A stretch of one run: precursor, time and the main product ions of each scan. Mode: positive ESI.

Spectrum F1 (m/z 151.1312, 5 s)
90.9812; 0.017
93.0660; 0.016
96.0793; 0.024
106.0642; 0.018
107.0689; 0.017
108.0824; 0.018
110.0130; 0.019
117.0675; 0.023
119.0156; 0.022
119.0721; 0.022
120.0805; 0.083
121.0850; 0.025
122.0615; 0.028
122.0900; 0.027
132.0067; 0.023
134.0955; 0.256
135.0317; 0.015
135.1043; 1.000
136.1065; 0.158
136.9976; 0.016
148.1112; 0.055
151.1298; 0.193

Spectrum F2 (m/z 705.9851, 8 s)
350.9964; 0.103
355.9841; 0.075
390.9464; 0.118
393.3109; 0.086
420.1179; 0.086
498.9985; 0.080
504.4990; 0.091
508.0231; 0.118
521.0966; 0.123
556.4818; 0.101
558.0369; 0.080
575.9588; 0.086
582.0261; 0.076
602.0279; 0.119
603.0306; 0.080
615.7004; 0.082
623.0108; 0.076
644.0063; 1.000
645.0090; 0.231
646.0197; 0.086
655.8654; 0.093
705.9771; 0.119

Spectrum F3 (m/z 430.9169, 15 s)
90.9819; 0.031
158.9639; 0.244
164.9136; 0.029
164.9330; 0.038
186.9112; 0.105
204.9261; 0.039
216.9253; 0.056
217.1203; 0.034
226.9510; 1.000
227.9533; 0.060
234.8877; 0.051
244.8750; 0.052
254.8994; 0.102
270.8715; 0.056
288.8644; 0.031
294.9433; 0.043
312.8570; 0.029
314.8569; 0.058
322.8813; 0.031
362.9262; 0.043
386.7827; 0.034
420.8781; 0.040

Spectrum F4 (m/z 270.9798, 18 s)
108.0472; 0.050
135.0022; 1.000
135.0294; 0.057
136.0002; 0.046
137.0792; 0.056
140.1439; 0.044
150.9733; 0.040
156.9489; 0.048
156.9814; 0.053
160.0331; 0.184
162.0502; 0.077
164.9295; 0.195
180.9043; 0.447
182.8985; 0.043
183.0520; 0.041
202.9906; 0.038
222.8972; 0.042
239.0983; 0.046
240.0224; 0.038
243.0287; 0.056
269.1078; 0.051
269.1417; 0.059

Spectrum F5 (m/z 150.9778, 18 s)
104.0550; 0.060
106.0663; 0.057
120.0790; 0.214
121.0916; 0.024
132.0604; 0.047
134.0964; 0.337
135.0017; 0.053
135.1040; 1.000
136.1073; 0.170
138.8933; 0.025

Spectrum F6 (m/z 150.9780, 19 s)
91.0533; 0.030
102.0553; 0.032
104.0541; 0.023
106.0621; 0.025
107.0729; 0.031
118.0644; 0.034
119.0134; 0.043
120.0803; 0.060
121.0850; 0.027
122.0978; 0.033
123.0904; 0.033
128.9863; 0.026
133.0294; 0.037
134.0959; 0.294
135.1048; 1.000
136.1048; 0.185
137.1094; 0.032
139.0644; 0.032
146.9967; 0.032
148.1111; 0.017

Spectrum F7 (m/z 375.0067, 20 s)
135.0016; 0.198
140.0689; 0.191
141.0759; 0.058
142.9459; 0.064
150.9770; 0.368
162.9973; 0.056
164.0356; 0.054
164.9295; 1.000
167.0854; 0.062
169.0514; 0.052
186.9166; 0.052
196.8758; 0.054
214.1336; 0.050
246.0223; 0.054
247.0165; 0.053
261.0566; 0.134
262.9893; 0.057
266.8785; 0.208
284.8896; 0.403
286.8986; 0.070
302.9014; 0.096
306.9824; 0.059

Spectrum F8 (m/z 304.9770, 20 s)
135.0025; 1.000
136.0064; 0.093
137.0092; 0.127
156.0451; 0.159
164.9366; 0.106
186.9143; 0.093
187.1511; 0.144
191.0784; 0.108
192.9592; 0.106
193.0809; 0.108
194.0267; 0.095
195.0215; 0.099
204.0829; 0.127
214.0075; 0.118
215.0198; 0.239
215.0525; 0.097
216.0336; 0.110
221.0054; 0.108
247.0475; 0.187
269.1219; 0.119
285.1019; 0.112
303.1518; 0.119

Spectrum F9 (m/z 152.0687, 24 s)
91.0551; 0.054
94.0649; 0.056
103.0591; 0.060
104.0497; 0.137
106.0673; 0.079
108.0201; 0.080
110.0150; 0.065
110.9758; 0.160
119.0178; 0.141
120.0801; 0.081
125.0439; 0.067
128.0243; 0.090
128.9861; 0.075
133.0308; 0.113
134.0587; 0.077
134.0957; 0.420
135.0310; 0.087
135.1042; 0.823
136.0115; 0.122
136.1073; 0.255
146.9952; 0.051
150.1276; 1.000

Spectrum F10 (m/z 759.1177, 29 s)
121.0639; 0.166
122.0672; 0.011
138.0911; 0.154
139.0934; 0.025
393.9742; 0.010
475.9875; 0.012
477.9898; 0.023
540.0022; 0.049
558.0192; 0.017
622.0269; 1.000
623.0289; 0.174
624.0328; 0.045

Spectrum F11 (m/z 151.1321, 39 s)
91.0532; 0.073
103.0645; 0.065
104.0589; 0.069
106.0620; 0.103
107.0728; 0.061
116.9295; 0.071
117.0565; 0.076
119.0719; 0.069
122.0921; 0.061
123.0616; 0.069
125.9886; 0.064
128.0206; 0.078
130.9874; 0.066
131.9958; 0.062
134.0959; 0.449
135.0130; 0.069
135.1037; 1.000
136.1066; 0.139
143.9935; 0.061
146.9980; 0.063
148.1120; 0.091
151.1294; 0.362

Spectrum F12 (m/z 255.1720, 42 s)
95.0616; 0.524
125.0743; 0.701
135.0648; 0.542
154.0705; 0.757
155.0148; 0.524
155.0841; 0.589
163.0961; 0.561
174.1320; 0.551
181.0323; 0.626
185.0912; 1.000
187.1699; 0.551
188.9740; 0.589
202.1274; 0.561
205.9195; 0.589
209.1247; 0.561
213.0426; 0.589
215.0078; 0.683
221.9588; 0.738
225.1546; 0.822
232.0769; 0.692
235.0499; 0.617
244.0065; 0.701

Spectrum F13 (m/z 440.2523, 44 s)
130.0482; 0.133
141.9565; 0.138
147.0756; 0.140
156.0847; 0.116
158.0326; 0.129
169.1289; 0.114
174.1137; 0.153
187.1101; 0.118
198.1297; 0.133
222.1369; 0.158
235.1080; 0.142
237.0375; 0.140
241.0560; 0.129
243.8543; 0.136
244.1265; 1.000
245.1293; 0.199
248.0334; 0.118
258.0846; 0.114
297.1111; 0.114
299.1316; 0.114
361.0031; 0.153
410.9535; 0.114

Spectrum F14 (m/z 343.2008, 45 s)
128.9858; 0.350
155.0262; 0.417
164.0303; 0.246
173.0106; 0.269
181.0486; 0.218
183.0639; 0.312
185.0397; 0.284
187.1063; 0.506
188.1133; 0.162
191.0375; 1.000
200.0438; 0.438
219.0151; 0.530
227.0464; 0.793
237.0261; 0.308
244.1265; 0.220
255.0397; 0.158
263.0577; 0.325
265.0561; 0.165
291.0394; 0.374
292.9680; 0.160
309.0470; 0.252
316.9790; 0.165

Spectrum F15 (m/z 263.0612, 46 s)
100.9900; 0.301
128.9865; 0.456
132.9772; 0.121
144.9567; 0.136
145.0190; 0.151
146.9952; 0.343
155.0272; 0.896
164.0312; 0.856
165.0029; 0.169
173.0104; 1.000
174.9925; 0.276
182.0326; 0.135
185.0399; 0.390
186.0450; 0.116
191.0227; 0.694
200.0414; 0.384
201.0096; 0.210
209.0328; 0.226
219.0155; 0.986
237.0267; 0.838
238.0282; 0.169
255.0361; 0.199

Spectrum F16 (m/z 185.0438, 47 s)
94.0554; 0.120
100.9905; 0.192
109.0527; 0.083
113.0267; 0.086
113.9680; 0.110
126.9667; 0.088
136.0612; 0.094
141.9589; 0.172
145.9272; 0.086
146.9990; 0.201
148.0142; 0.091
155.0288; 0.180
155.0497; 0.108
164.0329; 0.130
166.0604; 0.078
170.9949; 0.084
173.0099; 0.132
174.9946; 0.088
175.0472; 0.189
182.9037; 0.103
183.0737; 0.081
185.0421; 1.000

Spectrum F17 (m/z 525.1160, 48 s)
128.9851; 0.051
146.9967; 0.087
173.0126; 0.167
191.0219; 0.285
201.0078; 0.097
207.0233; 0.041
209.0323; 0.087
219.0171; 0.442
220.0198; 0.061
222.0153; 0.037
237.0269; 0.523
238.0309; 0.070
255.0396; 0.253
263.0438; 0.078
273.0272; 0.068
291.0382; 0.222
309.0457; 0.285
362.0439; 0.040
363.0581; 1.000
364.0596; 0.217
381.0699; 0.099
519.9978; 0.039

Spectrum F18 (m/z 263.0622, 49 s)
100.9913; 0.297
128.9856; 0.682
132.0213; 0.083
145.0169; 0.242
146.0221; 0.189
146.9957; 0.335
155.0282; 0.479
164.0330; 0.325
165.0067; 0.189
173.0119; 0.702
183.0176; 0.127
185.0415; 0.135
191.0238; 0.560
193.0000; 0.088
200.0428; 0.198
201.0073; 0.144
209.0337; 0.156
219.0167; 0.733
220.0204; 0.086
237.0267; 1.000
238.0288; 0.094
255.0389; 0.326

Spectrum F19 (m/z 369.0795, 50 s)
114.9995; 0.019
133.0087; 0.019
135.0032; 0.310
153.0106; 0.100
161.0172; 0.021
169.0050; 0.028
177.0328; 0.028
179.0288; 0.106
185.0401; 0.020
187.0192; 0.017
195.0575; 0.018
197.0400; 0.039
205.0283; 0.067
207.0229; 1.000
207.1117; 0.019
208.0277; 0.062
209.0489; 0.017
223.0372; 0.028
225.0340; 0.192
249.0508; 0.020
263.7843; 0.018
297.0550; 0.035

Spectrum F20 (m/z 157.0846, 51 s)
110.9773; 0.119
111.0444; 0.091
112.0744; 0.157
114.9666; 0.073
129.0020; 0.133
138.0593; 0.166
146.9917; 0.102
157.0828; 1.000

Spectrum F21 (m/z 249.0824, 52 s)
96.0343; 0.209
102.0527; 0.212
105.0408; 0.203
114.0402; 0.227
117.0910; 0.224
132.0434; 0.645
133.0150; 0.330
141.0480; 1.000
145.0318; 0.212
164.0332; 0.224
171.0295; 0.545
173.0467; 0.819
182.0299; 0.199
190.9682; 0.203
191.0575; 0.607
200.0448; 0.209
204.9783; 0.199
209.0672; 0.352
219.0158; 0.218
231.1245; 0.215
237.0274; 0.234
245.0699; 0.221

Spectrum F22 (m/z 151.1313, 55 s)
94.0649; 0.073
100.9899; 0.042
103.0523; 0.034
105.0560; 0.032
107.0028; 0.053
107.0687; 0.082
112.0090; 0.057
115.9609; 0.034
118.0642; 0.054
118.9633; 0.042
120.0789; 0.117
121.0859; 0.051
123.0968; 0.042
128.9864; 0.067
133.0935; 0.073
134.0961; 0.295
135.1041; 1.000
136.0718; 0.030
136.1058; 0.128
146.9939; 0.053
148.1158; 0.069
151.1295; 0.242

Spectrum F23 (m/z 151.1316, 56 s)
91.0589; 0.064
103.0584; 0.046
105.0030; 0.058
105.0397; 0.050
106.0694; 0.065
107.0707; 0.114
108.0925; 0.060
116.9941; 0.069
119.0176; 0.069
120.0802; 0.042
122.0594; 0.044
128.0228; 0.066
128.9862; 0.112
131.9983; 0.052
134.0948; 0.306
135.0546; 0.047
135.1033; 1.000
136.1082; 0.156
140.9529; 0.060
146.9955; 0.068
149.0765; 0.043
151.1301; 0.374

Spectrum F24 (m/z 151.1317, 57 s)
104.0304; 0.064
106.0641; 0.047
107.0604; 0.059
110.9731; 0.043
111.9796; 0.043
113.0075; 0.042
119.0154; 0.054
120.0818; 0.038
121.0892; 0.043
122.0986; 0.044
123.0130; 0.042
131.9990; 0.043
132.9925; 0.043
133.0201; 0.053
134.0960; 0.243
134.9436; 0.037
135.1030; 1.000
136.1102; 0.048
136.9298; 0.081
137.1069; 0.039
149.1105; 0.049
151.1306; 0.204

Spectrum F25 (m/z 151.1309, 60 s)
91.0522; 0.067
106.0681; 0.068
120.0795; 0.038
122.0930; 0.070
128.0160; 0.092
128.9861; 0.115
133.0109; 0.042
134.0573; 0.060
134.0946; 0.210
135.0083; 0.053
135.1035; 1.000
135.1720; 0.068
136.1068; 0.063
137.1213; 0.061
137.1768; 0.036
146.9965; 0.045
149.0594; 0.066
151.1319; 0.392

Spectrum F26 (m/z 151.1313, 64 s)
91.0532; 0.047
99.9685; 0.060
104.0528; 0.055
106.0661; 0.057
107.0724; 0.059
108.0801; 0.058
110.0087; 0.060
110.9731; 0.060
113.9616; 0.049
118.0654; 0.061
120.0768; 0.114
122.0951; 0.121
128.9849; 0.052
131.9503; 0.047
132.0040; 0.133
134.0973; 0.511
134.9445; 0.094
134.9806; 0.050
135.1037; 1.000
136.1066; 0.174
149.0607; 0.063
151.1311; 0.240

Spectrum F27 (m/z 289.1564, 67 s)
105.0689; 0.103
121.0585; 0.073
135.9650; 0.066
147.1196; 0.066
153.0045; 0.075
154.9058; 0.067
165.1307; 0.066
167.0877; 0.071
173.1317; 0.075
174.9865; 0.088
192.0174; 0.088
203.1417; 0.081
225.1158; 0.066
232.9646; 0.101
233.1043; 0.077
244.8902; 0.079
259.1470; 0.079
271.1299; 0.067
271.1646; 0.073
271.2348; 0.081
287.2337; 0.125
289.1530; 1.000

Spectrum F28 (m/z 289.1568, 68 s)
103.0592; 0.131
105.0691; 0.317
106.0743; 0.111
107.0851; 0.094
117.0716; 0.193
127.0675; 0.135
131.0807; 0.104
145.0125; 0.089
145.0988; 0.109
170.9934; 0.102
193.0060; 0.130
193.8973; 0.111
211.1268; 0.092
219.9914; 0.109
229.1950; 0.094
232.9311; 0.116
244.1806; 0.130
251.0860; 0.097
258.1963; 0.092
272.2484; 0.167
287.2331; 0.179
289.1537; 1.000

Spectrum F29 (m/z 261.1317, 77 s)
136.0068; 0.105
136.9391; 0.102
142.9755; 0.111
151.0313; 0.160
161.1273; 0.136
175.0418; 0.167
178.9870; 0.140
179.9655; 0.105
183.0301; 0.114
193.0032; 0.114
197.0554; 0.118
206.0081; 0.109
211.0170; 0.114
211.9373; 0.125
213.1298; 0.165
214.9904; 0.125
230.0697; 0.122
244.0251; 0.122
248.9431; 0.136
254.0464; 0.143
255.0434; 0.187
261.1292; 1.000

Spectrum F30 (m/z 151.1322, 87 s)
94.0649; 0.086
100.9859; 0.063
102.0547; 0.070
110.0104; 0.085
110.9763; 0.045
111.9690; 0.075
115.0498; 0.052
115.9760; 0.056
120.0776; 0.072
121.0279; 0.025
123.0903; 0.073
128.0183; 0.062
128.9839; 0.043
132.0089; 0.079
132.0807; 0.029
134.0952; 0.226
135.1033; 1.000
136.1075; 0.102
139.0033; 0.055
148.1207; 0.057
149.1127; 0.065
151.1315; 0.050

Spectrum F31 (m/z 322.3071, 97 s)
130.1579; 1.000
131.1599; 0.130
136.9322; 0.082
154.0822; 0.064
156.9487; 0.065
167.0750; 0.093
171.1042; 0.066
190.9298; 0.073
191.8935; 0.072
193.0254; 0.085
210.0987; 0.070
210.9188; 0.092
218.0007; 0.068
228.9843; 0.066
246.9908; 0.056
249.0970; 0.104
268.9715; 0.072
276.9249; 0.070
281.0735; 0.052
282.0987; 0.049
285.2159; 0.057
319.0268; 0.068

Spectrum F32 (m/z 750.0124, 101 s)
130.1586; 1.000
131.1625; 0.171
132.1654; 0.047
135.0015; 0.049
285.9525; 0.054
365.1290; 0.070
390.0182; 0.048
410.0503; 0.050
434.9726; 0.056
439.0998; 0.059
558.9821; 0.072
564.9501; 0.049
602.0128; 0.051
622.0324; 0.048
635.9328; 0.068
637.9771; 0.046
644.7408; 0.053
660.0137; 0.080
671.9203; 0.057
705.9732; 0.108
724.0320; 0.053
728.9294; 0.050

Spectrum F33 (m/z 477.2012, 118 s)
167.0519; 0.139
182.9979; 0.144
223.0040; 0.134
254.0561; 0.159
258.1039; 0.152
265.1049; 0.154
271.0843; 0.134
281.0845; 0.341
283.1024; 1.000
288.9421; 0.129
290.1138; 0.129
299.0938; 0.129
317.1018; 0.264
329.1335; 0.129
335.0923; 0.366
386.1448; 0.152
389.0913; 0.137
389.3112; 0.147
409.6677; 0.142
431.9812; 0.142
439.0291; 0.137
455.3194; 0.152

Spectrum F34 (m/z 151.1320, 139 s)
94.0650; 0.153
105.0438; 0.149
105.9801; 0.134
107.0893; 0.131
110.9752; 0.099
116.9317; 0.093
116.9554; 0.119
117.0566; 0.123
120.9206; 0.106
122.0937; 0.142
128.9884; 0.138
129.0223; 0.119
132.0007; 0.286
134.0960; 0.392
134.8258; 0.095
135.1037; 1.000
136.1082; 0.224
137.1162; 0.136
151.1309; 0.467

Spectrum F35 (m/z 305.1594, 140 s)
128.9884; 0.105
134.9714; 0.110
154.9356; 0.118
161.1299; 0.099
163.9131; 0.067
169.1030; 0.095
173.1355; 0.162
174.8866; 0.136
185.0090; 0.087
196.9968; 0.069
199.1676; 0.099
214.0810; 0.065
226.0305; 0.110
226.1024; 0.095
231.0125; 0.110
231.0851; 0.097
243.0004; 0.071
269.2207; 0.136
275.9355; 0.081
285.2865; 0.099
303.2382; 0.087
305.1573; 1.000

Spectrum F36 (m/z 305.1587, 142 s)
124.1236; 0.083
131.0831; 0.069
159.0801; 0.077
161.1324; 0.085
187.1401; 0.061
203.1786; 0.064
209.9170; 0.082
218.9037; 0.064
222.8701; 0.099
227.1840; 0.073
240.9757; 0.071
259.0158; 0.071
264.1206; 0.076
265.0885; 0.093
269.1837; 0.073
271.0448; 0.106
273.1261; 0.080
281.0868; 0.102
281.9216; 0.064
282.0185; 0.069
282.9684; 0.073
305.1544; 1.000

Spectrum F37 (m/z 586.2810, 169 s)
157.0932; 0.092
212.1053; 0.097
285.1613; 0.129
287.0942; 0.099
312.1642; 0.099
340.1638; 0.095
374.1393; 0.117
396.1891; 0.100
404.9478; 0.094
428.9417; 0.105
429.5066; 0.105
464.9453; 0.099
505.2452; 0.092
518.8089; 0.114
532.7590; 0.105
533.7424; 0.117
548.7479; 0.102
558.0102; 0.180
566.7770; 0.100
571.7723; 0.105
577.2724; 0.090
586.2772; 1.000

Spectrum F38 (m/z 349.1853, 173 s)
161.0717; 0.051
165.9705; 0.075
184.0788; 0.058
195.0184; 0.059
200.0756; 0.050
206.8572; 0.047
211.0920; 0.061
212.9786; 0.061
249.0026; 0.054
264.1042; 0.047
280.0298; 0.052
300.0579; 0.072
302.1507; 0.058
303.9835; 0.049
305.0860; 0.057
307.9066; 0.053
319.9940; 0.050
325.7801; 0.060
333.9379; 0.050
338.9902; 0.106
340.1270; 0.062
349.1816; 1.000

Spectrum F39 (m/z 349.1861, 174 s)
129.0968; 0.087
138.0943; 0.082
154.0228; 0.085
193.9388; 0.084
203.0281; 0.080
229.9217; 0.091
252.0897; 0.089
264.0071; 0.098
269.1154; 0.107
270.8644; 0.088
271.9431; 0.077
281.1366; 0.088
282.1218; 0.077
288.9687; 0.080
316.1289; 0.095
323.0773; 0.088
326.0748; 0.089
327.2310; 0.087
330.8321; 0.077
338.0053; 0.093
347.1476; 0.084
349.1810; 1.000

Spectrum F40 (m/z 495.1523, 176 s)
138.9445; 0.115
142.9410; 0.115
187.0792; 0.127
235.1201; 0.141
236.1373; 0.135
239.0793; 0.117
244.0903; 0.112
269.1541; 0.139
278.9984; 0.121
287.1549; 0.157
310.1631; 0.117
329.0825; 0.125
375.1954; 0.233
376.1964; 0.262
377.2003; 0.160
389.8960; 0.115
415.2083; 0.115
422.2085; 0.127
429.9933; 0.161
441.1870; 0.161
446.1755; 0.143
495.1473; 1.000

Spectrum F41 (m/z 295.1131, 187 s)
111.0779; 0.153
144.1200; 0.172
171.0780; 0.169
191.1746; 0.161
205.2004; 0.156
217.1873; 0.164
230.0756; 0.156
233.1255; 0.192
235.1322; 0.161
243.0839; 0.208
247.2395; 0.156
250.9345; 0.192
253.0670; 0.158
259.1213; 0.178
267.0945; 0.150
275.1985; 0.189
276.9511; 0.167
278.1381; 0.186
285.1154; 0.181
293.1040; 0.189
293.2062; 0.175
295.1097; 1.000

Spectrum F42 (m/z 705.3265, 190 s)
143.0801; 0.144
144.0865; 0.183
235.1413; 0.139
236.1189; 0.154
239.1315; 0.139
260.1198; 0.276
297.1210; 0.161
318.1375; 0.144
331.2158; 0.142
403.9830; 0.149
407.1894; 0.197
443.8997; 0.154
532.2397; 0.139
540.9943; 0.176
545.6378; 0.156
546.4982; 0.183
566.5683; 0.190
577.2578; 0.151
602.0306; 0.228
623.6409; 0.154
643.0986; 0.142
644.0106; 1.000

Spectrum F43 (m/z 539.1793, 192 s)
131.0032; 0.059
142.9384; 0.064
143.1242; 0.075
156.0871; 0.062
169.1312; 0.071
239.0791; 0.104
283.1108; 0.079
284.1248; 0.065
304.9834; 0.064
308.9514; 0.062
331.1695; 0.060
334.0250; 0.062
344.7672; 0.080
400.2794; 0.075
409.4373; 0.083
419.2209; 0.253
459.1911; 0.068
469.1944; 0.063
472.1693; 0.075
482.2247; 0.072
492.1831; 0.072
539.1713; 1.000

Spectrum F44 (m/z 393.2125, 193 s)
171.9798; 0.096
197.9810; 0.068
198.0986; 0.069
229.9245; 0.091
246.0810; 0.070
263.1120; 0.082
265.1367; 0.093
269.9381; 0.078
273.0829; 0.079
287.1581; 0.096
305.1051; 0.095
329.1580; 0.069
329.9722; 0.087
331.9405; 0.077
342.6862; 0.068
346.1321; 0.068
348.0156; 0.078
349.0038; 0.068
357.9990; 0.072
360.0258; 0.079
373.0542; 0.073
393.2082; 1.000

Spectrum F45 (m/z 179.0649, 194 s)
101.9521; 0.088
108.0023; 0.082
109.0089; 0.091
110.0044; 0.107
131.0032; 0.082
132.0063; 0.093
135.0138; 0.154
136.0204; 0.234
137.0089; 0.082
137.0252; 0.072
138.0521; 0.096
139.0876; 0.067
141.9682; 0.107
149.9987; 0.078
156.0000; 0.122
160.9529; 0.080
162.9715; 0.050
163.9409; 0.098
164.0359; 0.243
172.9494; 0.142
177.0458; 0.053
179.0632; 1.000

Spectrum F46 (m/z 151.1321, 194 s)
105.0579; 0.114
107.0727; 0.289
108.0552; 0.067
108.0821; 0.116
110.9750; 0.061
112.0005; 0.104
120.0784; 0.118
122.0897; 0.106
128.0159; 0.077
131.9989; 0.185
133.0888; 0.096
134.0964; 0.478
134.9411; 0.104
135.0013; 0.116
135.1052; 1.000
136.1080; 0.114
136.9273; 0.108
148.1084; 0.106
151.1314; 0.478

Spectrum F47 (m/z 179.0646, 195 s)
115.9887; 0.100
121.0518; 0.102
123.1166; 0.089
125.0720; 0.113
132.9557; 0.132
133.9581; 0.086
135.0160; 0.204
136.0203; 0.264
145.0607; 0.117
149.0180; 0.067
150.0086; 0.097
153.1373; 0.095
155.9776; 0.086
158.0924; 0.093
159.9697; 0.110
161.9847; 0.086
163.0299; 0.065
164.0392; 0.160
166.0319; 0.063
170.1811; 0.149
174.9548; 0.082
179.0649; 1.000

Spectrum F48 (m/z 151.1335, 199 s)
90.9772; 0.066
104.9071; 0.059
106.0660; 0.084
111.0107; 0.088
120.0807; 0.113
128.9860; 0.075
129.0086; 0.045
130.0187; 0.082
131.0715; 0.084
132.0067; 0.086
133.0888; 0.078
134.0952; 0.452
134.9401; 0.073
135.1040; 1.000
136.1073; 0.249
149.1176; 0.070
151.1297; 0.154

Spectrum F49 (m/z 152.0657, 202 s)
93.0696; 0.061
97.9885; 0.056
104.0527; 0.062
106.8669; 0.050
107.0728; 0.067
110.0065; 0.060
116.9919; 0.069
120.0763; 0.054
132.0034; 0.072
134.0974; 0.363
135.1038; 1.000
136.0393; 0.034
136.1071; 0.270
150.0183; 0.062
150.0670; 0.070
150.1012; 0.059
150.1270; 0.995

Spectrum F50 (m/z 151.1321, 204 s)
88.9650; 0.099
91.0513; 0.049
96.0792; 0.070
104.0487; 0.090
107.0502; 0.038
110.9815; 0.050
117.0565; 0.078
119.0176; 0.073
120.0817; 0.084
122.0921; 0.111
128.9906; 0.081
132.0051; 0.248
134.0956; 0.260
135.1037; 1.000
136.1090; 0.146
137.1116; 0.097
146.9989; 0.104
151.1294; 0.297

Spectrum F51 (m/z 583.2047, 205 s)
173.0124; 0.048
185.0577; 0.040
195.0574; 0.053
271.3364; 0.061
283.1174; 0.044
287.1584; 0.043
307.0971; 0.042
307.1738; 0.052
345.9252; 0.040
371.1544; 0.042
463.2455; 0.160
464.2633; 0.068
465.2482; 0.065
466.2510; 0.042
468.2040; 0.045
483.2879; 0.047
495.8551; 0.045
501.2096; 0.041
519.2489; 0.042
522.7421; 0.042
563.0829; 0.042
583.1993; 1.000

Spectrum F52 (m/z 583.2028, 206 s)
172.9261; 0.140
232.0663; 0.144
252.1626; 0.121
292.9850; 0.111
298.1685; 0.115
299.9272; 0.115
325.0193; 0.128
331.8575; 0.109
389.0832; 0.119
412.4515; 0.136
420.9175; 0.130
450.9555; 0.119
463.2481; 0.239
464.2506; 0.136
488.0290; 0.134
501.2185; 0.154
508.5208; 0.132
512.9555; 0.119
516.0974; 0.140
558.0209; 0.111
563.5884; 0.136
583.2004; 1.000

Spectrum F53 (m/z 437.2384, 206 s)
97.0727; 0.636
145.0629; 0.739
186.0011; 0.727
188.9330; 0.545
206.0767; 0.772
228.0997; 0.579
235.0957; 0.659
236.9884; 0.829
244.1309; 0.693
258.9645; 0.591
267.1273; 0.772
302.9852; 0.591
338.8036; 1.000
355.2034; 0.579
376.2095; 0.762
378.1614; 0.829
383.0262; 0.579
402.8562; 0.852
406.2266; 0.557
408.4759; 0.523
427.4840; 0.648
435.2091; 0.545

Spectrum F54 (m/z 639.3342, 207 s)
145.0653; 0.484
155.0793; 0.451
171.0761; 0.667
240.1237; 0.392
258.1451; 0.418
283.2630; 0.412
285.1653; 0.425
341.2108; 0.503
348.0865; 0.425
353.2165; 0.758
369.1900; 0.425
382.2552; 0.399
411.7269; 0.647
413.2379; 0.405
480.2843; 0.575
496.7554; 1.000
497.2610; 0.484
497.7654; 0.451
538.2717; 0.432
555.2928; 0.706
586.9911; 0.477
612.3028; 0.543

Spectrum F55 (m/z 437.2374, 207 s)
105.0642; 0.075
111.0905; 0.071
134.9459; 0.098
141.0663; 0.092
144.1176; 0.076
156.9436; 0.089
168.9632; 0.071
171.0718; 0.081
241.1146; 0.076
259.0733; 0.082
272.1762; 0.071
278.9918; 0.075
281.0533; 0.069
287.1550; 0.088
311.1454; 0.075
316.1396; 0.079
331.1653; 0.075
345.9918; 0.074
379.0868; 0.095
380.9917; 0.072
414.1831; 0.082
437.2332; 1.000

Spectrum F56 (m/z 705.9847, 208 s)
169.1081; 0.130
189.0904; 0.123
256.0041; 0.148
285.1284; 0.164
359.0846; 0.123
370.9626; 0.161
466.7022; 0.126
467.6830; 0.141
483.9180; 0.119
524.8600; 0.121
575.9296; 0.126
602.0259; 0.177
615.3148; 0.148
622.0222; 0.166
641.2885; 0.139
644.0038; 1.000
644.9996; 0.179
653.7972; 0.144
657.8541; 0.123
686.2907; 0.175
704.3480; 0.123
705.9798; 0.193

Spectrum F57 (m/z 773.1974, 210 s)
167.0800; 0.127
169.0175; 0.105
173.0622; 0.097
184.1519; 0.097
286.1341; 0.098
287.1416; 0.090
325.2095; 0.095
326.6538; 0.100
347.1589; 0.097
356.0365; 0.121
422.1065; 0.098
644.0049; 0.107
653.2381; 0.176
654.2686; 0.098
657.3235; 0.121
662.4051; 0.102
664.1016; 0.134
665.2355; 0.090
671.2959; 0.102
675.8050; 0.116
678.5653; 0.102
773.1881; 1.000

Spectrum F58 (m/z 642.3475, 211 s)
116.0853; 0.178
167.0861; 0.196
183.9547; 0.190
226.1164; 0.587
235.1170; 0.193
255.9913; 0.220
287.1347; 0.208
311.9533; 0.178
355.1584; 0.214
358.1763; 0.205
375.1832; 0.196
421.0603; 0.178
438.0992; 0.199
472.2347; 0.932
474.2434; 0.178
495.0310; 0.178
521.0007; 0.211
558.5630; 0.267
597.5104; 0.175
617.6668; 0.190
640.3535; 0.193
642.3393; 1.000

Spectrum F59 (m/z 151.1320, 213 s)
90.9772; 0.082
92.0510; 0.072
93.0831; 0.064
94.0630; 0.066
107.0747; 0.075
109.9899; 0.076
110.9688; 0.049
113.9870; 0.066
117.0694; 0.061
120.0820; 0.109
121.0825; 0.083
131.0488; 0.064
132.0052; 0.144
133.0843; 0.073
134.0967; 0.398
134.9204; 0.077
135.1032; 1.000
136.1072; 0.128
137.1814; 0.063
149.0424; 0.059
149.1105; 0.059
151.1325; 0.334

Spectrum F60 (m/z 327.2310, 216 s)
130.0506; 0.149
134.0987; 0.123
147.0751; 0.323
169.0563; 0.129
169.1307; 0.251
185.1648; 0.552
186.1717; 0.127
197.1344; 0.155
211.1394; 0.194
213.1632; 0.223
227.1028; 0.241
244.1278; 1.000
245.1281; 0.204
264.2110; 0.129
267.1071; 0.203
283.0758; 0.438
301.0856; 0.282
304.2056; 0.127
310.2099; 0.155
310.2683; 0.155
325.1124; 0.211
327.2321; 0.172

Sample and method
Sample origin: Veillonella oral taxon 158
Mass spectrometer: maXis
Material: biofilm extract
Data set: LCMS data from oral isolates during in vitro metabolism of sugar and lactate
